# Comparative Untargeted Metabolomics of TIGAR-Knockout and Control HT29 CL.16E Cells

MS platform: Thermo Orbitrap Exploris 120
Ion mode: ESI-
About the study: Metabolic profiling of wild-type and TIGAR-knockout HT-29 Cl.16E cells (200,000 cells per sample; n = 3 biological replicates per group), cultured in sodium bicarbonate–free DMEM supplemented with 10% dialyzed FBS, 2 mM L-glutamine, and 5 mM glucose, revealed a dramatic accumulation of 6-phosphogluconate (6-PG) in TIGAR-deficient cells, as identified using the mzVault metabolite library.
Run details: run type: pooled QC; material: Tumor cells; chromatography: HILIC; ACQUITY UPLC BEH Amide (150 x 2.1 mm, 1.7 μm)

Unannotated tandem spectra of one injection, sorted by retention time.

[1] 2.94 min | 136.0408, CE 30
strong (>30%): 109.942

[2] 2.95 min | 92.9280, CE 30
strong (>30%): 92.928
weak (<5%): 40.007 65.015 65.999 66.010

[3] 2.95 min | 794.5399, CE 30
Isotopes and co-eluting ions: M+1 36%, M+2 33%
strong (>30%): 253.217 255.233 281.248 282.252
medium (5-30%): 254.220 256.236
weak (<5%): 168.043 224.069 279.233 283.257 480.308 744.552

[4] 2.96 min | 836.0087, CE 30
strong (>30%): 202.079 203.086
medium (5-30%): 92.928 140.976 142.974 193.980 281.250 435.492 461.993 462.991 463.990 489.492 490.489 498.328

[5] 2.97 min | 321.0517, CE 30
strong (>30%): 202.079 203.086
medium (5-30%): 157.051 202.055
weak (<5%): 113.061 201.071 267.304 303.835

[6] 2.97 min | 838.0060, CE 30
strong (>30%): 92.928 202.079 203.086
medium (5-30%): 94.925 108.903 142.974 409.991 461.991 462.988 463.991 464.986 488.492 490.491 491.489

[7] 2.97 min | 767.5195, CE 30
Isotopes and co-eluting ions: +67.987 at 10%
strong (>30%): 253.217 255.233
medium (5-30%): 227.202 254.221 256.236 281.249
weak (<5%): 168.043 202.079 282.252 480.308 716.523

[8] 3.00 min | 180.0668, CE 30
strong (>30%): 42.200 57.009 59.129 61.315 63.763 71.706 81.367 137.036

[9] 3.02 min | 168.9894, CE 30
strong (>30%): 132.868 134.865
medium (5-30%): 85.041 168.990
weak (<5%): 41.999 108.046

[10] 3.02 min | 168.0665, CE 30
strong (>30%): 132.868
weak (<5%): 41.999 85.041 149.025

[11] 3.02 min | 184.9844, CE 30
strong (>30%): 97.066 114.958 135.945
medium (5-30%): 41.998 75.051

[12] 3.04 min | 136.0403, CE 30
strong (>30%): 109.942

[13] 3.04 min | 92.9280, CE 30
strong (>30%): 92.928
medium (5-30%): 65.015 66.010

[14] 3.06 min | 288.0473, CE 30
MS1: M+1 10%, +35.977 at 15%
strong (>30%): 61.988 202.079
medium (5-30%): 203.086 232.925
weak (<5%): 233.925

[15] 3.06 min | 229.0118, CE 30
strong (>30%): 202.079 203.086
medium (5-30%): 59.014 127.013 183.003
weak (<5%): 119.035 140.036

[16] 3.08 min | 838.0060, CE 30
strong (>30%): 202.079 203.086
medium (5-30%): 140.976 142.973 195.976 435.490 461.993 462.990 463.990 489.493 490.491 491.486 499.656 516.996

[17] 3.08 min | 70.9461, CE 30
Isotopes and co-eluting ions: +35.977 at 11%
strong (>30%): 70.946 71.014

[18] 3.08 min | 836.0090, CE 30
strong (>30%): 202.079 203.086
medium (5-30%): 140.976 142.973 281.249 435.492 460.991 461.992 462.991 463.992 488.494 489.488 498.995 515.996

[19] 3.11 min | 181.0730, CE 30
strong (>30%): 80.027 80.874 91.053 101.939

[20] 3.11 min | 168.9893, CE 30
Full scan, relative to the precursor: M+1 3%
strong (>30%): 132.868 134.865
medium (5-30%): 41.999 168.989
weak (<5%): 85.041 151.051

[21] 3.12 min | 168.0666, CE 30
strong (>30%): 132.868
weak (<5%): 149.025

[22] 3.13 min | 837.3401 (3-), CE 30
strong (>30%): 202.079 203.087
medium (5-30%): 409.321 409.986 426.323 426.990 427.650 428.318 444.658 490.492 515.999 517.993 543.495 544.493

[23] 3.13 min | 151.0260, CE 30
strong (>30%): 41.999 63.962 92.928 108.046 114.937 116.934

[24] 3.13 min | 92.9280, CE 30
strong (>30%): 92.928
medium (5-30%): 65.014 66.010
weak (<5%): 58.040

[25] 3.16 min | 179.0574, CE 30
strong (>30%): 49.739 53.675 60.745 61.829 124.292

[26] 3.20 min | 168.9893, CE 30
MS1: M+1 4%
strong (>30%): 132.868 134.865 168.989
medium (5-30%): 41.999 85.041 96.960 151.052

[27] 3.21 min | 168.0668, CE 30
strong (>30%): 132.868
medium (5-30%): 41.999
weak (<5%): 85.041 96.961 149.024

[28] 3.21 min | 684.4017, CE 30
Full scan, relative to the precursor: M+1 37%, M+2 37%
strong (>30%): 171.102 255.233
medium (5-30%): 172.106 202.079 203.086 253.217 480.310 634.408
weak (<5%): 168.043 224.069 254.220 256.236

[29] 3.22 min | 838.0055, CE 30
strong (>30%): 202.079 203.086
medium (5-30%): 140.977 142.974 407.990 409.988 461.992 462.990 463.988 481.326 489.493 490.490 491.483 517.987

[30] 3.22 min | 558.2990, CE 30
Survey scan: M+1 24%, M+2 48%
strong (>30%): 202.079 253.217 255.233
medium (5-30%): 168.043 203.086 254.221 256.236 270.075
weak (<5%): 224.070 508.305

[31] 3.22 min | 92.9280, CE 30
strong (>30%): 92.928
medium (5-30%): 65.014 66.010

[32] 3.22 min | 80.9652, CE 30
strong (>30%): 80.965
medium (5-30%): 78.245

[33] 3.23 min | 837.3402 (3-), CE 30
strong (>30%): 202.079 203.086
medium (5-30%): 392.319 408.658 409.322 409.988 410.654 426.989 427.654 428.980 462.987 489.491 498.325 515.994

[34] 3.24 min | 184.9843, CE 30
strong (>30%): 41.999 72.080 97.066 98.025 114.958 118.993 135.946 184.984

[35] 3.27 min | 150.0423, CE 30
strong (>30%): 121.030 150.042
medium (5-30%): 68.056

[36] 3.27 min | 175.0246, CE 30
strong (>30%): 43.880 59.472 59.716 81.778 91.536 94.482

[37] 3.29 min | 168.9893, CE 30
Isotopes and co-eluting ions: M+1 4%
strong (>30%): 132.868 134.865 168.989
medium (5-30%): 41.998 96.960
weak (<5%): 56.042 82.030 101.114 123.056

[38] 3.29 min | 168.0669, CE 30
strong (>30%): 132.868
weak (<5%): 41.999 96.961

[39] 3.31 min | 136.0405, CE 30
strong (>30%): 109.942

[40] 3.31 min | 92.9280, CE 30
strong (>30%): 92.928
medium (5-30%): 65.015 66.010
weak (<5%): 43.061 86.117

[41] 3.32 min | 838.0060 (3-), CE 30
strong (>30%): 202.079 203.086
medium (5-30%): 392.322 409.323 409.987 411.316 426.993 427.658 428.319 438.487 489.500 515.996 517.989 570.995

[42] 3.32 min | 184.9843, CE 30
strong (>30%): 65.066 97.066 114.958 135.945 140.071 171.028

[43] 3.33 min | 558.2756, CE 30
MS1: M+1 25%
strong (>30%): 202.079 253.217 254.221
medium (5-30%): 168.043 203.087 224.070 255.232 270.074

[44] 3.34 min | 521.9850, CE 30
strong (>30%): 202.079 203.086
medium (5-30%): 77.030 80.555 89.206

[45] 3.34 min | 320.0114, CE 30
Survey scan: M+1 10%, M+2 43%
strong (>30%): 57.976 202.079 203.085
medium (5-30%): 203.063

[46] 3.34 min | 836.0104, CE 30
strong (>30%): 202.079 203.086
medium (5-30%): 140.976 142.974 407.993 435.491 461.988 462.991 463.986 487.495 488.493 489.490 490.489 516.994

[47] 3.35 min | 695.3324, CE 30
strong (>30%): 202.079 203.086
medium (5-30%): 89.969 140.976 142.973 353.988 355.986 356.982 357.982 407.991 408.989 436.485 437.485 645.465

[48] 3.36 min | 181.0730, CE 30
strong (>30%): 47.687 88.726

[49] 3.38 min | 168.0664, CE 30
strong (>30%): 132.868
medium (5-30%): 96.960
weak (<5%): 70.992 100.101 164.055

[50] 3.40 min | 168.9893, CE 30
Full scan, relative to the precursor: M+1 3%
strong (>30%): 132.868 134.866 168.989
medium (5-30%): 41.999 85.041 96.960

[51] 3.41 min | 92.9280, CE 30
strong (>30%): 92.928
medium (5-30%): 65.015 66.010
weak (<5%): 48.959

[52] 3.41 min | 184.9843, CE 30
strong (>30%): 41.999 97.066 114.958 118.993 135.945 142.087

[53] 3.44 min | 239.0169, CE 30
strong (>30%): 202.079 203.086
weak (<5%): 59.054 201.072 223.030

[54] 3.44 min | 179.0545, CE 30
strong (>30%): 134.061
medium (5-30%): 125.888 166.983 179.056

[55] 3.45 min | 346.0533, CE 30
strong (>30%): 202.079 203.086
medium (5-30%): 202.055 266.151 310.142
weak (<5%): 201.071 248.973 274.879 288.131

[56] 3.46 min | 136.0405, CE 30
strong (>30%): 109.942
weak (<5%): 66.010 93.021

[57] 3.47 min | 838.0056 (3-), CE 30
strong (>30%): 202.079 203.087
medium (5-30%): 355.985 409.323 409.987 410.653 426.322 426.991 427.654 428.321 428.987 515.997 516.658 516.993

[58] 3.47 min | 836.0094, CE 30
strong (>30%): 202.079 203.086
medium (5-30%): 140.977 142.974 202.102 408.989 436.488 460.992 461.992 462.992 463.986 488.495 489.493 515.994

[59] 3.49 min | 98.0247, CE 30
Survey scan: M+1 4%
strong (>30%): 98.025
weak (<5%): 98.003 98.051

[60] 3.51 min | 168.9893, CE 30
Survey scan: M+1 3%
strong (>30%): 132.868 134.865 168.989
medium (5-30%): 44.937 96.960 125.036 126.055
